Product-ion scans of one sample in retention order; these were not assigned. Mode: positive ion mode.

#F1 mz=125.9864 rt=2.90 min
84.959 58
67.933 100

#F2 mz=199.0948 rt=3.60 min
199.094 40
192.134 27
185.076 50
166.957 8
158.001 11
150.963 65
120.953 25
117.103 23
116.976 100
84.959 45

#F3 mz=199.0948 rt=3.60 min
180.920 100
157.967 15
153.101 47
150.966 8
139.167 5
138.963 70
120.953 44
116.976 63
98.975 13
72.987 7
57.069 25

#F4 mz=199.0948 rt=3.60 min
180.920 18
121.951 6
120.953 100
106.973 9
72.986 51
60.985 96

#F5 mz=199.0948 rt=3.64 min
199.092 100
181.134 8
180.971 12
180.919 13
158.002 27
140.960 7
136.939 20
120.953 37
117.025 2
116.973 51

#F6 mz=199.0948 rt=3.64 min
180.952 7
180.922 100
150.964 18
140.959 11
138.967 5
120.953 5
116.977 7
93.987 12
92.058 14
72.986 43
69.948 15
60.985 7

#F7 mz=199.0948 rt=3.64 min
180.927 41
132.951 61
120.953 100
74.930 60
72.986 18
60.985 22
55.934 9

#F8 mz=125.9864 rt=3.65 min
56.964 63
40.969 100
40.419 27

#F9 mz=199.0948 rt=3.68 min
180.917 46
120.953 90
113.959 50
72.984 100
44.991 39

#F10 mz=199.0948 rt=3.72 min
199.094 100
181.050 3
180.976 38
166.957 35
158.006 10
150.965 47
116.976 72
113.964 18
92.058 25

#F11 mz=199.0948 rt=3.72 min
180.920 100
138.963 6
120.952 44
116.976 54
104.959 6
88.981 25
84.958 4
72.986 6

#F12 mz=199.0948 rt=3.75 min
199.094 87
180.975 42
158.002 100
117.074 15
116.976 48
106.991 48

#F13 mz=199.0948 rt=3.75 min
180.971 25
180.920 85
144.875 23
135.092 3
134.914 16
116.976 100
72.986 61
70.943 11
41.038 13

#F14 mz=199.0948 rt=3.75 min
180.920 80
121.951 11
120.953 100
92.094 6
92.058 56
88.981 16
81.070 57
72.986 34
60.985 95
40.968 5

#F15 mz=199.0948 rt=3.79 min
199.094 96
181.920 21
180.920 37
166.957 14
158.002 100
157.975 7
117.156 4
116.976 16

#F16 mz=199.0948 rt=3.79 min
180.919 98
149.090 7
138.963 89
132.955 10
120.957 11
120.887 8
116.976 100
91.979 56
70.063 35

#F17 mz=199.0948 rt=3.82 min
199.096 100
180.971 99
116.973 22
69.982 35

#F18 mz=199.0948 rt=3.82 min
180.920 100
150.966 23
139.951 25
138.963 20
120.954 26
116.976 21
104.959 24
84.984 4
84.958 34
72.986 30

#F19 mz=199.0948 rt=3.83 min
121.951 31
120.953 100
116.976 15
109.049 7
88.980 11
72.986 55
65.940 17
44.990 24
43.016 15

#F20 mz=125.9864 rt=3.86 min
84.958 58
57.935 48
40.968 100

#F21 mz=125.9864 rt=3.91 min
84.959 100
40.969 16

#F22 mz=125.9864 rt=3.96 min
64.017 100
57.934 70
53.982 22
53.006 31

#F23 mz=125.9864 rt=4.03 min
84.984 12
84.959 100
40.970 35

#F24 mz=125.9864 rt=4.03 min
55.934 100
40.969 29

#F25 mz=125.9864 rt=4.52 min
83.367 4
67.933 45
40.970 100

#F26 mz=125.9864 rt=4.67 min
110.007 15
84.959 100
69.942 14
57.934 13

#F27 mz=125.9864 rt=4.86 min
67.933 100
57.934 70

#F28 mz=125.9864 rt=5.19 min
84.972 15
84.959 100
84.936 31
40.970 27

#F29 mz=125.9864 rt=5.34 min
84.958 100
84.937 52
57.934 27
40.969 28

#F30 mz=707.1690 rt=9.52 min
707.170 100
702.940 4
702.704 1
657.995 3
436.342 11
407.189 9
299.255 17
156.956 6
155.009 4
113.121 2
113.095 9

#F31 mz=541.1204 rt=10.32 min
541.119 100
373.426 15
329.380 16
191.239 13
147.071 4
43.056 13

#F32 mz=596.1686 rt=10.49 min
596.167 100
593.420 1
577.127 10
376.189 3
356.726 4
355.283 7
355.119 2
355.069 48
281.049 12
266.998 5
209.046 5

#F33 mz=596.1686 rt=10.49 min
596.165 19
578.387 6
415.039 8
401.981 8
400.984 11
356.074 3
355.070 100
354.888 4
354.077 11
297.076 4
295.101 9
281.050 33
221.105 4
221.083 21
220.984 4
207.032 6
147.063 6
73.045 11
60.044 10

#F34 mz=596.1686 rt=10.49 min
400.984 31
355.070 31
339.040 9
326.965 8
311.289 11
282.051 26
281.222 4
281.049 14
267.000 53
222.014 10
221.084 31
147.065 87
73.046 100
45.014 21

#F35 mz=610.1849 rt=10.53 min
610.185 12
577.129 5
415.038 5
400.983 9
371.105 5
356.069 4
355.070 100
281.050 33
267.000 4
221.084 32
147.064 9
73.046 4

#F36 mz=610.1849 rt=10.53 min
400.985 12
355.068 15
341.018 5
326.966 9
281.052 33
266.999 37
221.084 20
207.032 6
205.053 4
147.065 24
73.046 100
45.014 4

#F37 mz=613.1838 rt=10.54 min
403.990 10
402.987 21
401.986 9
356.074 7
344.017 18
329.975 11
326.965 15
284.051 13
283.050 21
282.051 21
281.048 10
269.996 20
268.997 23
268.001 28
266.999 11
224.080 13
221.087 8
186.221 17
148.067 19
147.065 9
75.043 10
73.046 100

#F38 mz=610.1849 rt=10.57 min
400.985 19
355.071 12
326.965 8
281.050 27
266.999 59
221.084 29
207.033 5
147.065 28
73.046 100

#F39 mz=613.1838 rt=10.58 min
613.183 96
595.824 30
520.770 11
492.051 51
418.041 14
415.036 22
374.100 19
373.105 14
358.071 89
357.068 82
356.072 89
355.068 100
328.965 37
283.046 18
281.048 35
270.002 12
252.962 20
223.084 35
222.081 34
186.220 23
102.090 36
73.045 27

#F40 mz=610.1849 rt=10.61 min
610.182 17
489.055 7
400.985 6
356.070 8
355.069 100
281.051 15
266.999 5
221.084 18
73.047 8

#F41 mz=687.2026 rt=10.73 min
687.204 89
492.059 7
491.055 18
490.052 7
450.966 9
432.089 100
431.088 90
430.088 40
429.091 35
400.978 8
358.065 17
357.067 52
356.071 41
344.018 17
343.020 20
342.021 24
296.106 19
282.047 18
268.998 7
267.999 12
224.078 26
221.083 38

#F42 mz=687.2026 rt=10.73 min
402.990 33
358.068 31
356.071 19
344.015 25
343.017 68
342.020 67
341.018 53
222.086 68
221.086 52
210.029 51
209.030 22
208.032 56
207.033 38
187.226 22
149.061 23
120.964 34
111.116 37
76.047 46
75.042 35
74.045 32
73.046 100
58.022 23

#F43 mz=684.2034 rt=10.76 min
684.201 40
489.059 4
430.087 8
429.088 100
355.070 31
342.017 6
341.018 25
295.103 5
281.050 10
223.064 4
221.083 17
73.046 9

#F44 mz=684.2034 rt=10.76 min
400.984 16
355.069 42
341.017 100
339.038 3
324.986 9
281.050 33
266.999 48
265.254 3
221.084 44
207.032 35
147.064 41
73.046 84

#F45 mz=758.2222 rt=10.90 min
758.221 94
504.102 7
503.106 75
445.122 5
429.089 31
415.038 7
356.073 5
355.070 17
341.017 19
295.102 6
282.051 3
281.051 100
266.999 4
221.084 7
207.031 7
147.066 9

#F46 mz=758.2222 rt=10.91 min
475.000 5
429.089 7
415.036 28
355.069 11
341.017 59
326.966 22
282.052 6
281.050 100
266.999 21
221.083 37
207.033 25
147.064 61
73.046 49

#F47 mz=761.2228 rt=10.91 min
761.221 100
757.594 2
756.833 1
665.686 1
523.494 12
506.110 1
505.101 6
504.103 2
432.079 4
431.684 2
431.084 2
418.041 6
415.304 1
358.066 3
356.817 1
343.010 2
317.317 1
283.049 3
282.049 2
281.052 13
225.981 1

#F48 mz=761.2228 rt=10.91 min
761.221 100
506.105 43
505.107 47
504.107 21
432.085 17
431.083 26
430.090 30
418.036 10
356.068 17
343.014 25
342.020 18
341.019 21
296.100 15
284.046 29
283.048 16
282.051 35
281.052 80
223.089 9
223.062 11
210.030 18
73.046 19
59.049 28

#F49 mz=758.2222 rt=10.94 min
758.221 100
504.106 15
503.107 65
475.005 5
430.714 4
429.089 40
415.037 8
400.985 3
369.120 5
355.068 30
341.018 24
295.102 3
283.871 3
282.051 3
281.050 88
221.083 17
207.032 4
147.065 22
73.045 13

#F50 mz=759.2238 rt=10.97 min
759.223 100
757.213 3
630.140 1
550.522 1
504.113 3
490.465 1
490.400 1
490.342 17
430.936 1
430.078 5
429.797 2
429.088 7
416.927 3
353.015 1
282.049 5
208.038 6
74.049 2

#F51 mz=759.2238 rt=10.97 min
697.452 10
517.722 24
417.038 7
416.036 11
400.984 19
356.074 80
355.069 24
342.165 15
342.016 20
341.018 46
326.967 35
282.051 23
281.051 73
221.085 68
207.032 48
184.072 25
149.044 11
147.088 8
147.064 100
74.047 13
73.046 82
57.017 8

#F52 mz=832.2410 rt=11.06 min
832.240 54
815.203 4
577.128 4
503.106 12
429.088 9
356.070 11
355.070 100
295.102 9
281.050 17
221.083 28
207.031 6
73.047 6

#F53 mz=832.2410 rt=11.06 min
489.058 5
460.950 7
430.087 4
415.037 23
400.982 13
356.072 4
355.069 80
341.017 50
281.050 100
266.999 71
265.021 5
248.987 4
225.041 5
221.084 83
207.031 14
147.065 32
115.993 7
73.046 80

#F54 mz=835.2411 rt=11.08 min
835.239 100
578.127 14
535.429 20
507.619 9
506.102 23
490.052 8
461.351 16
432.087 17
431.085 17
416.036 12
359.218 8
358.071 53
357.068 48
356.069 91
355.067 77
343.016 23
296.106 9
282.051 8
281.048 17
223.081 26
222.087 22
221.082 15

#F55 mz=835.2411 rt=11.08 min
431.082 14
419.781 13
415.036 20
403.999 10
402.982 28
401.982 24
357.062 18
356.071 86
355.071 58
345.883 10
344.015 12
343.016 29
341.016 34
283.050 41
281.049 100
269.994 69
266.998 15
222.085 11
221.085 30
149.064 24
148.062 23
73.045 54

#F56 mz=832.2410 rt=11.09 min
832.237 92
826.778 4
815.213 3
577.126 18
503.108 19
503.067 5
430.083 4
429.090 8
369.118 5
356.070 5
355.069 100
281.049 23
221.083 13
208.033 5
73.045 6

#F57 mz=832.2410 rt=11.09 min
489.057 5
429.088 9
415.036 7
400.978 6
355.071 100
341.018 35
326.966 9
285.005 5
282.051 9
281.050 74
266.998 32
223.065 6
221.083 50
221.048 7
207.031 17
148.067 5
147.065 17
73.046 41

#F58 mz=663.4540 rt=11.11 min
552.323 4
551.326 7
495.264 100
439.837 4
439.204 66
436.984 3
383.141 32
103.920 17
57.069 8

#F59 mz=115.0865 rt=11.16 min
74.059 19
56.047 29
42.033 100

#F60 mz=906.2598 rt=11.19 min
651.558 6
577.126 9
489.059 13
429.088 65
415.036 11
400.989 6
369.418 13
356.069 8
355.175 6
355.070 92
342.018 17
341.017 100
326.968 7
295.102 14
281.050 68
267.000 57
223.065 9
221.084 45
220.030 5
207.032 30
147.067 18
73.047 48

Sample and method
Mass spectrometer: 6545 Q-TOF LC/MS
This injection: run type: blank
Project: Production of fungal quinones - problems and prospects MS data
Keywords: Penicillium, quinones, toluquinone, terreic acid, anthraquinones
